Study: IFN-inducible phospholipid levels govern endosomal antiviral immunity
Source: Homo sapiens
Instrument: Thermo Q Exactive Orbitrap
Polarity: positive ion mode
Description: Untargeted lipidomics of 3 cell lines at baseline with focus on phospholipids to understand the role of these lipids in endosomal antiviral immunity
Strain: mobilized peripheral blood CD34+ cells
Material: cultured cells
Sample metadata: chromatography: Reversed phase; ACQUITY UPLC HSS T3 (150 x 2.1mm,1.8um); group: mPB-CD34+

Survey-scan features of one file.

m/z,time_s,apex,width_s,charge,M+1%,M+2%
382.9488,717,8.2e3,6,-,-,-
155.1689,717,7.9e3,7,-,-,-
127.1181,718,2.3e4,25,-,-,-
155.1749,718,1.8e4,42,-,-,-
155.1336,718,1.5e4,38,-,-,-
141.1566,718,1.5e4,40,-,-,-
209.1535,718,1.1e4,39,-,-,-
169.1084,718,8.6e3,51,-,-,-
202.1438,718,7.7e3,22,-,-,-
452.3210,719,7.7e3,43,-,-,-
724.7174,720,1.9e4,7,1,69,-
197.1937,720,1.1e4,24,-,-,-
579.5341,720,9.0e3,5,-,-,-
260.2583,720,8.9e3,86,-,-,-
157.0971,720,8.0e3,45,-,-,-
930.8474,720,2.4e4,6,1,67,-
127.1293,720,2.1e4,31,-,-,-
197.1536,720,9.6e3,46,-,-,-
420.3183,720,8.5e3,41,-,-,-
188.1433,720,8.2e3,13,-,-,-
417.3357,720,7.6e3,8,-,-,-
141.1330,722,5.2e4,17,-,-,-
126.0916,722,1.7e4,167,-,-,-
170.1478,722,1.4e4,19,-,-,-
235.9869,722,8.1e3,38,-,-,-
155.0999,722,2.3e4,68,-,-,-
132.1332,722,2.2e4,9,-,-,-
146.1176,722,2.2e4,240,-,-,-
738.7320,722,1.6e4,5,1,62,-
956.8627,722,1.3e4,4,-,-,-
155.2098,722,1.3e4,7,-,-,-
141.1868,722,1.1e4,7,-,-,-
127.0830,722,9.8e3,52,-,-,-
225.2154,722,9.8e3,45,-,-,-
188.1281,722,9.0e3,8,-,-,-
492.4040,722,8.5e3,9,-,-,-
283.1172,722,7.7e3,14,-,-,-
421.3345,722,7.4e3,10,-,-,-
218.1904,722,7.1e3,9,-,-,-
169.1938,722,7.0e3,10,-,-,-
414.3211,723,1.7e4,162,-,-,-
247.0507,723,1.5e4,115,-,-,-
1008.8926,723,8.7e3,4,-,-,-
213.2042,723,7.9e3,43,-,-,-
265.2162,723,7.8e3,7,-,-,-
866.8161,724,6.3e4,6,1,61,23
892.8319,724,2.8e4,6,1,65,-
918.8473,724,1.7e4,6,1,62,-
1010.8934,724,8.2e3,4,-,-,-
142.0862,724,7.4e3,24,-,-,-
360.2432,725,6.7e3,8,-,-,-
132.1334,726,2.1e4,14,-,-,-
769.7086,726,9.3e3,7,-,-,-
290.0816,727,2.0e4,119,-,-,-
295.2266,727,8.8e3,81,-,-,-
272.1854,727,7.9e3,29,-,-,-
200.1838,727,7.3e3,36,-,-,-
239.2004,727,6.5e3,12,-,-,-
136.1121,727,2.8e4,237,-,-,-
199.1882,727,1.5e4,133,-,-,-
752.7472,727,1.2e4,3,-,-,-
197.2099,727,1.0e4,9,-,-,-
680.4815,727,8.9e3,28,-,-,-
898.6071,727,8.7e3,7,-,-,-
246.2428,727,7.9e3,13,-,-,-
196.1332,727,7.8e3,41,-,-,-
228.1593,727,7.3e3,23,-,-,-
455.4086,727,7.2e3,10,-,-,-
225.1961,727,7.1e3,8,-,-,-
262.2376,727,6.7e3,5,-,-,-
154.1421,729,6.1e4,530,-,-,-
958.8775,729,1.5e4,5,-,-,-
141.1570,729,1.5e4,29,-,-,-
168.1495,729,1.4e4,111,-,-,-
150.1277,729,1.3e4,135,-,-,-
170.1612,729,1.1e4,17,-,-,-
276.2533,729,8.7e3,12,-,-,-
219.1267,729,8.3e3,33,-,-,-
132.1550,729,6.4e3,5,-,-,-
157.1416,729,8.7e4,213,-,-,-
906.8475,729,6.6e4,5,1,87,-
932.8629,729,2.9e4,8,1,76,-
196.1809,729,2.6e4,122,-,-,-
316.2119,729,1.6e4,143,-,-,-
144.1747,729,1.3e4,102,-,-,-
1390.1770,729,1.3e4,47,-,-,-
217.0118,729,1.1e4,25,-,-,-
836.8036,729,1.1e4,3,-,-,-
395.3111,729,1.0e4,11,-,-,-
186.1852,729,9.4e3,95,-,-,-
376.2173,729,9.2e3,9,-,-,-
253.1797,729,9.0e3,42,-,-,-
531.4399,729,8.9e3,28,-,-,-
183.1492,729,8.7e3,10,-,-,-
243.0316,729,7.6e3,9,-,-,-
224.1645,729,7.6e3,14,-,-,-
332.3306,729,7.3e3,9,-,-,-
183.1130,730,7.1e3,10,-,-,-
132.1333,731,2.9e4,15,-,-,-
267.2316,731,8.1e3,35,-,-,-
